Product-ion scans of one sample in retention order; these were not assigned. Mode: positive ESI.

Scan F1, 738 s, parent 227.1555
98.952, 46
109.093, 44
114.949, 46
115.953, 50
148.108, 49
151.150, 42
158.088, 42
170.091, 44
171.010, 45
171.081, 48
182.090, 54
183.099, 44
195.087, 48
197.102, 79
198.113, 89
201.135, 47
209.101, 100
210.117, 43
211.129, 61
212.124, 88
215.026, 48
217.965, 42

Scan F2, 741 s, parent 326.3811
121.959, 66
122.089, 66
165.096, 90
165.127, 89
173.108, 77
178.886, 90
186.219, 59
219.183, 72
221.108, 59
223.939, 61
233.890, 57
245.879, 75
252.234, 62
256.263, 62
266.160, 77
278.872, 93
295.123, 67
299.143, 89
311.146, 59
314.168, 77
316.694, 100
324.743, 67

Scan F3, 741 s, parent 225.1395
114.951, 49
116.967, 45
129.049, 34
152.061, 41
167.081, 30
169.072, 100
170.091, 47
183.086, 29
183.129, 32
185.104, 46
193.876, 32
194.079, 33
195.103, 39
196.092, 34
197.101, 59
197.121, 33
199.117, 33
208.116, 33
210.104, 65
210.125, 38
211.110, 39
223.118, 31

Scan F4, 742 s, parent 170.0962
91.045, 38
103.044, 27
114.997, 34
115.051, 21
115.066, 34
116.055, 39
117.046, 34
127.054, 29
130.057, 34
130.077, 25
131.064, 36
134.092, 27
143.066, 30
144.070, 24
146.052, 31
154.062, 38
155.051, 59
155.937, 29
156.072, 100
157.080, 74
168.072, 28
170.094, 36

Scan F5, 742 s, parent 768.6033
108.070, 11
129.087, 10
146.979, 13
177.100, 11
184.066, 100
186.116, 22
189.143, 10
194.117, 11
249.166, 11
283.258, 13
287.102, 12
310.704, 11
337.263, 10
361.263, 10
437.204, 12
490.798, 11
583.450, 10
647.428, 12
709.504, 11
712.481, 13
766.571, 22
766.665, 12

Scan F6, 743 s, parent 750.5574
120.957, 55
135.048, 56
145.113, 63
159.131, 54
184.068, 84
185.073, 79
191.127, 74
208.127, 59
256.241, 58
297.850, 55
339.162, 56
361.271, 100
368.252, 58
389.306, 54
575.926, 64
590.585, 54
613.543, 59
685.562, 57
696.865, 59
709.377, 55
709.512, 88
711.394, 83

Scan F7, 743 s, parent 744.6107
124.995, 8
146.114, 9
146.979, 9
167.802, 9
172.108, 10
174.021, 9
184.069, 100
185.018, 9
185.078, 8
186.075, 11
207.141, 9
327.071, 8
340.912, 8
375.225, 11
379.240, 11
401.255, 9
585.389, 8
622.420, 12
677.947, 8
683.508, 11
703.456, 14
742.587, 9

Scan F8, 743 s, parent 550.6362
111.118, 30
115.956, 20
133.924, 24
139.108, 20
177.105, 25
185.143, 22
199.080, 21
208.102, 20
270.959, 27
283.279, 21
285.003, 34
298.342, 25
313.176, 100
355.070, 25
377.244, 30
419.239, 30
472.020, 23
499.413, 28
513.413, 23
547.454, 27
548.222, 23
548.618, 23

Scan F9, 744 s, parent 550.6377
95.000, 31
129.088, 44
179.169, 31
223.063, 23
262.170, 27
263.195, 45
265.275, 27
293.094, 24
298.081, 24
312.295, 24
313.177, 100
313.277, 47
314.180, 33
355.082, 27
431.760, 25
463.287, 30
469.289, 27
535.335, 34
547.328, 23
547.426, 28
548.600, 24
548.679, 34

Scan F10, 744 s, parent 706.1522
161.113, 57
230.142, 52
235.152, 64
249.270, 61
279.255, 55
296.195, 66
301.059, 53
308.295, 63
311.262, 73
316.865, 66
345.002, 59
364.247, 53
367.275, 60
391.220, 53
418.246, 55
563.536, 100
642.468, 59
650.440, 60
683.912, 59
702.554, 57
703.436, 68
704.502, 70

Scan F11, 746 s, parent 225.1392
63.036, 25
104.067, 31
123.080, 34
135.979, 29
155.056, 25
168.078, 32
170.088, 69
173.064, 43
181.083, 27
183.085, 49
184.104, 33
194.089, 31
195.087, 54
196.101, 26
197.102, 100
198.110, 29
209.006, 28
209.103, 55
210.111, 54
210.147, 27
211.114, 29
211.137, 34

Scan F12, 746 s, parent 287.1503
91.043, 60
112.078, 87
113.047, 54
138.105, 76
139.824, 81
143.900, 70
158.093, 97
167.065, 100
173.087, 70
175.059, 87
186.045, 71
198.118, 60
202.081, 57
228.893, 57
232.104, 79
232.884, 56
244.107, 94
270.101, 57
273.118, 78
274.138, 67
275.167, 86
285.142, 62

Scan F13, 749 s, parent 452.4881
121.100, 19
129.987, 22
163.139, 14
165.046, 18
167.027, 16
181.952, 15
227.190, 16
242.240, 14
246.857, 18
259.157, 13
270.217, 17
284.261, 16
299.147, 12
310.340, 19
317.198, 14
340.263, 14
351.138, 17
404.190, 12
429.790, 15
450.183, 14
450.458, 12
452.483, 100

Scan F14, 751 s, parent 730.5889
107.974, 14
108.083, 25
140.980, 14
143.107, 13
184.069, 28
226.966, 14
233.225, 13
292.297, 13
307.295, 30
311.319, 15
337.270, 51
338.270, 23
339.287, 100
340.289, 53
341.287, 21
392.292, 24
401.483, 15
505.277, 13
523.347, 13
589.547, 24
590.560, 14
727.739, 13

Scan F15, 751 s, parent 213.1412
60.009, 37
129.064, 34
143.874, 35
144.075, 35
152.054, 36
156.066, 36
157.091, 47
158.088, 68
167.076, 34
168.101, 43
182.086, 58
183.087, 54
184.087, 54
185.075, 38
185.099, 58
186.090, 66
186.130, 35
196.096, 92
197.105, 38
198.094, 35
199.114, 100
209.102, 35

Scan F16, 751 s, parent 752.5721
120.968, 37
164.003, 100
173.143, 54
205.133, 39
207.150, 41
253.256, 36
273.204, 39
307.296, 38
333.311, 36
365.303, 36
387.278, 36
392.284, 44
414.272, 38
439.229, 42
613.546, 51
613.595, 49
614.550, 58
694.515, 56
709.382, 75
709.506, 90
710.524, 58
750.539, 73

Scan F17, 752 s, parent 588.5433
133.074, 75
153.049, 75
164.104, 54
164.969, 52
173.090, 62
193.179, 72
199.170, 89
241.095, 82
256.260, 51
285.319, 75
298.311, 51
315.150, 75
343.939, 40
345.124, 43
393.443, 49
493.235, 32
497.375, 100
541.600, 35
543.787, 97
547.370, 48
548.381, 48
585.520, 52

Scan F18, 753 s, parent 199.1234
90.029, 24
142.062, 19
143.074, 19
144.075, 19
145.072, 22
148.069, 19
154.059, 33
155.052, 23
157.080, 18
168.076, 26
169.071, 56
170.089, 36
170.831, 26
171.084, 21
172.108, 22
173.098, 22
182.085, 20
183.084, 100
184.104, 42
185.111, 38
186.110, 22
197.108, 29

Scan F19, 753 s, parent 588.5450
52.079, 66
130.155, 79
177.108, 72
188.125, 52
201.127, 100
233.167, 72
283.256, 85
305.220, 43
331.161, 64
443.116, 46
462.868, 89
477.018, 69
479.302, 82
501.230, 67
517.457, 46
534.572, 82
548.330, 54
550.373, 62
570.507, 61
572.190, 72
585.482, 51
586.412, 51

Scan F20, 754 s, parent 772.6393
101.057, 6
104.098, 6
107.074, 6
129.981, 11
146.112, 7
159.131, 6
164.004, 6
177.105, 7
183.232, 7
184.068, 100
237.032, 6
252.219, 6
281.928, 6
298.095, 6
332.222, 6
385.274, 8
388.302, 6
394.755, 8
489.192, 7
577.542, 6
733.515, 11
770.576, 8

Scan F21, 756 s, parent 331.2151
91.043, 74
135.110, 96
141.122, 89
158.953, 83
193.152, 37
212.241, 87
213.137, 89
248.015, 72
249.213, 61
276.154, 98
279.082, 35
286.085, 100
301.194, 61
329.161, 89
329.197, 100

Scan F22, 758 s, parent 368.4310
100.103, 51
121.098, 67
125.053, 44
133.088, 73
181.083, 61
196.052, 32
198.124, 47
198.144, 16
200.033, 39
267.171, 100
268.159, 50
269.876, 35
283.259, 35
324.320, 44
331.146, 44
331.211, 22
336.172, 60

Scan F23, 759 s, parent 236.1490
65.930, 39
113.051, 73
123.074, 38
126.965, 40
128.961, 40
132.070, 37
137.109, 40
144.068, 35
150.119, 37
179.174, 37
206.072, 39
206.103, 50
209.110, 36
210.109, 47
219.089, 45
220.100, 100
221.094, 37
221.113, 59
222.113, 66
223.128, 42
224.094, 34
234.109, 36

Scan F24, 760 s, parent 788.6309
109.969, 7
122.089, 6
124.990, 7
141.119, 7
142.909, 6
184.069, 100
185.069, 10
186.073, 7
267.079, 5
275.052, 8
418.249, 7
469.284, 5
495.367, 5
496.257, 6
545.389, 6
554.332, 6
600.509, 6
602.510, 7
605.547, 9
621.423, 7
731.487, 7
785.592, 6

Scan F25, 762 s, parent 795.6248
104.097, 7
108.071, 7
156.980, 7
164.004, 8
184.069, 100
223.134, 8
250.254, 6
259.159, 9
483.194, 7
533.279, 6
555.397, 8
596.348, 7
606.544, 7
608.575, 7
627.498, 6
641.500, 7
655.577, 9
735.523, 12
738.270, 7
739.428, 6
792.570, 11
793.546, 8

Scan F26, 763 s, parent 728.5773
117.085, 17
122.131, 16
133.076, 18
133.096, 29
138.131, 24
145.113, 19
169.217, 19
184.070, 31
264.236, 17
265.259, 18
274.168, 18
307.295, 27
308.324, 23
337.274, 47
339.286, 100
339.321, 18
380.741, 18
392.287, 26
428.801, 24
528.471, 18
588.520, 16
726.650, 26

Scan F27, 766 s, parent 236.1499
85.011, 29
93.053, 43
112.102, 39
113.050, 100
150.124, 38
162.119, 33
168.073, 33
177.140, 38
180.105, 43
195.089, 31
197.101, 29
199.075, 44
219.080, 40
220.091, 36
220.124, 35
221.117, 29
221.161, 41
222.122, 44
223.125, 43
224.136, 38
234.107, 32
234.216, 35

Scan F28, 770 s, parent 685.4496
144.070, 32
167.044, 31
183.202, 29
191.125, 36
209.024, 44
221.085, 34
223.053, 29
225.041, 36
237.167, 39
265.201, 30
285.007, 32
295.148, 31
306.180, 29
341.008, 35
356.089, 27
357.053, 29
429.107, 58
430.095, 100
431.087, 27
608.405, 32
625.373, 31
683.619, 28

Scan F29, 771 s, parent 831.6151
115.105, 79
133.074, 82
175.089, 74
223.089, 76
231.154, 79
239.089, 86
263.089, 89
265.061, 98
267.076, 97
271.212, 77
278.996, 85
288.169, 83
383.161, 79
397.221, 100
446.347, 98
454.284, 85
460.141, 85
509.347, 74
561.382, 82
629.939, 76
768.502, 85
773.258, 89

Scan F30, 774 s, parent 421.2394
122.015, 49
122.092, 52
146.977, 97
146.994, 34
171.138, 69
203.042, 35
221.054, 100
279.186, 45
294.147, 52
321.145, 46
321.176, 59
350.195, 66
357.140, 46
400.224, 57
403.203, 32
418.291, 49
419.269, 40

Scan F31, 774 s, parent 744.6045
130.962, 7
183.800, 7
184.069, 100
185.067, 10
186.114, 7
265.158, 8
326.320, 7
347.268, 7
357.222, 7
427.216, 7
509.320, 7
511.306, 7
546.389, 7
601.520, 9
605.528, 7
651.644, 8
681.476, 9
683.488, 8
703.478, 11
741.573, 7
742.572, 17
742.766, 8

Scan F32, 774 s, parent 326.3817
95.079, 43
151.118, 47
186.218, 100
187.217, 15
191.026, 47
212.134, 41
217.094, 35
223.113, 42
261.041, 28
269.295, 36
281.294, 27
283.122, 32
283.310, 38
297.141, 35
310.235, 16
313.154, 47
320.064, 30
324.201, 35

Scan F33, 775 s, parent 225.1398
88.864, 24
98.952, 22
98.978, 29
125.102, 28
126.960, 47
132.094, 25
157.098, 22
169.084, 27
174.223, 23
185.095, 25
194.086, 52
195.087, 25
197.099, 69
198.083, 26
198.105, 24
199.129, 24
208.107, 34
209.114, 42
209.232, 23
210.114, 100
210.162, 24
211.118, 27

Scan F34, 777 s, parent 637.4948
133.077, 17
147.095, 19
177.106, 20
186.122, 22
262.947, 18
263.199, 22
264.200, 23
268.295, 34
270.292, 18
281.097, 19
283.293, 20
286.304, 21
311.288, 37
313.177, 67
314.182, 41
373.794, 18
397.272, 100
398.280, 33
470.320, 22
606.414, 21
635.392, 27
635.544, 19

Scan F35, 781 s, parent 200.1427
100.077, 33
126.962, 31
130.056, 53
132.072, 31
141.066, 35
144.063, 35
144.086, 38
145.075, 34
155.123, 43
159.098, 34
169.071, 33
169.103, 31
171.085, 77
173.077, 34
173.105, 35
182.097, 31
183.084, 100
184.105, 33
185.108, 52
186.103, 44
186.120, 40
198.124, 45

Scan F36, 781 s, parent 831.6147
133.113, 45
211.189, 61
216.079, 49
217.100, 100
219.192, 42
266.137, 43
285.088, 47
316.117, 44
343.060, 44
355.066, 42
361.252, 44
402.658, 42
415.239, 44
487.309, 46
509.358, 48
521.967, 44
651.534, 42
762.570, 42
766.561, 73
767.581, 71
770.772, 43
775.497, 46

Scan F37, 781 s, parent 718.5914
101.096, 7
117.081, 10
129.979, 7
131.100, 7
133.080, 8
184.068, 100
184.107, 9
219.174, 7
229.191, 7
248.193, 8
277.174, 8
299.153, 8
339.290, 11
340.287, 7
379.272, 13
397.049, 9
478.317, 13
554.888, 7
634.404, 7
663.093, 7
716.815, 7
716.948, 8

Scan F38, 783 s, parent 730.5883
118.116, 32
122.096, 16
141.114, 16
164.004, 22
184.069, 100
245.224, 17
268.166, 18
282.880, 16
306.273, 22
307.336, 20
337.269, 40
339.284, 90
340.289, 51
341.293, 29
379.213, 16
392.290, 48
392.319, 16
407.283, 16
589.565, 48
590.568, 28
593.581, 18
713.358, 18

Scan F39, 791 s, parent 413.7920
184.068, 20
195.966, 16
225.039, 14
241.970, 22
265.145, 13
272.143, 22
281.157, 13
293.169, 23
313.201, 29
313.784, 14
321.205, 47
323.222, 19
331.211, 23
337.202, 55
339.217, 100
340.219, 16
341.224, 18
341.255, 17
345.213, 20
357.232, 39
359.244, 32
369.215, 23

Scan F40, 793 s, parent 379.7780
104.099, 34
158.036, 28
188.944, 24
214.915, 40
232.077, 24
260.780, 24
266.144, 22
268.144, 26
295.190, 44
313.202, 65
326.945, 24
331.173, 22
331.210, 100
331.240, 36
332.062, 22
349.218, 34
350.271, 35
359.292, 64
359.776, 25
368.282, 35
370.753, 22
378.192, 23

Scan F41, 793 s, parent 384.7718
135.110, 36
163.956, 41
178.993, 37
184.072, 39
233.136, 38
242.138, 41
268.140, 37
268.170, 46
286.173, 41
313.203, 54
315.224, 42
319.187, 48
322.867, 41
331.211, 48
343.195, 100
350.780, 40
352.851, 37
355.254, 45
368.276, 73
368.790, 68
370.780, 40
376.274, 56

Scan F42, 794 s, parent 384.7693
155.081, 70
166.051, 64
198.965, 80
206.120, 76
216.974, 77
233.130, 76
249.166, 89
264.258, 69
267.167, 69
280.177, 68
285.174, 100
303.173, 70
321.221, 65
328.861, 85
331.208, 82
339.294, 73
343.192, 83
359.278, 68
364.289, 75
368.272, 99
376.282, 86
376.359, 77

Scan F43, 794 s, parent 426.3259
184.071, 49
254.133, 65
254.248, 52
263.092, 49
264.268, 49
314.214, 58
321.208, 49
339.219, 82
340.211, 68
357.227, 100
358.445, 54
361.198, 61
367.256, 58
369.208, 53
371.221, 68
371.262, 56
385.270, 56
396.796, 55
407.259, 51
416.301, 64
416.802, 60
417.307, 100

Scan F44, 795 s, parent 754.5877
171.109, 24
184.066, 100
206.026, 29
224.100, 30
338.278, 25
355.071, 25
363.291, 72
364.285, 44
387.288, 24
388.302, 27
389.302, 41
418.886, 24
420.327, 25
508.488, 26
564.542, 36
574.504, 23
590.546, 25
604.694, 23
613.556, 37
615.582, 35
685.551, 24
698.504, 25

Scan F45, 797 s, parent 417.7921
184.068, 88
212.945, 51
270.157, 47
276.049, 56
296.119, 48
313.200, 100
319.195, 77
321.221, 47
323.146, 47
343.192, 77
344.189, 63
345.223, 45
346.205, 49
355.261, 49
357.228, 56
372.329, 61
374.355, 50
377.286, 46
381.763, 58
390.756, 47
399.294, 50
400.291, 58

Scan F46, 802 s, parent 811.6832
167.030, 18
184.067, 100
185.075, 18
187.075, 13
207.992, 28
214.068, 16
241.102, 14
267.265, 13
274.086, 14
366.142, 25
368.145, 12
381.285, 13
406.308, 16
627.538, 17
629.519, 13
629.557, 14
629.603, 16
639.225, 13
654.826, 16
742.602, 14
767.078, 14
799.454, 13

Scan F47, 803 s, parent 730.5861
93.122, 22
135.127, 24
184.068, 100
282.965, 26
307.300, 23
309.310, 22
334.154, 26
337.271, 21
337.322, 32
339.287, 96
367.329, 27
393.301, 23
487.082, 21
493.779, 23
536.740, 20
577.355, 24
584.721, 26
594.014, 26
625.875, 25
645.346, 23
675.903, 20
683.704, 21

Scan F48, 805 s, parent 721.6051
101.874, 10
145.987, 16
150.100, 19
162.984, 10
184.070, 100
185.086, 10
215.067, 9
237.210, 17
356.222, 10
473.214, 10
541.220, 14
553.733, 9
558.876, 11
566.047, 13
602.241, 12
604.729, 11
617.714, 10
632.722, 12
662.772, 12
683.163, 11
719.579, 11
721.598, 13

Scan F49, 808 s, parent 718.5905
122.052, 35
184.067, 100
184.097, 25
185.075, 34
206.057, 48
228.034, 32
314.927, 29
325.195, 29
357.775, 28
362.085, 25
378.833, 34
429.802, 31
435.733, 35
438.824, 28
478.322, 26
494.747, 30
568.203, 33
617.422, 36
635.698, 34
669.097, 26
686.604, 31
714.384, 35

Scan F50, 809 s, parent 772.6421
115.066, 38
184.066, 100
338.316, 13
340.288, 24
345.068, 26
354.040, 40
377.244, 19
451.877, 24
497.756, 38
501.585, 24
562.762, 26
589.541, 24
596.751, 26
620.888, 18
629.546, 23
631.567, 24
634.134, 19
634.530, 40
643.613, 24
666.665, 17
706.695, 41
771.067, 22

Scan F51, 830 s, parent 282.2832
110.881, 46
145.915, 61
167.913, 42
185.921, 48
201.039, 47
202.953, 48
209.879, 63
220.859, 49
224.872, 55
227.883, 54
235.002, 19
245.885, 62
249.904, 52
258.894, 48
263.907, 100

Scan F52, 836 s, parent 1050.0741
75.032, 17
127.066, 21
129.045, 100
130.048, 26
475.238, 22
715.821, 22
772.831, 18
809.629, 18
911.294, 17
920.578, 20
921.188, 17
943.989, 12
964.664, 17
970.017, 11

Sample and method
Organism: Homo sapiens
MS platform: maXis
Study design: Longitudinal sputum samples from cystic fibrosis patients were analysed by LC-MS/MS to see how pulmonary exacerbations change the sputum metabolome. Samples come from several patients across clinical states (exacerbation, treatment, post-treatment, stable).
Sample: clinical group: cystic fibrosis; extract: ethyl acetate then methanol; material: sputum
Dataset: Old Sputum Longitudinal
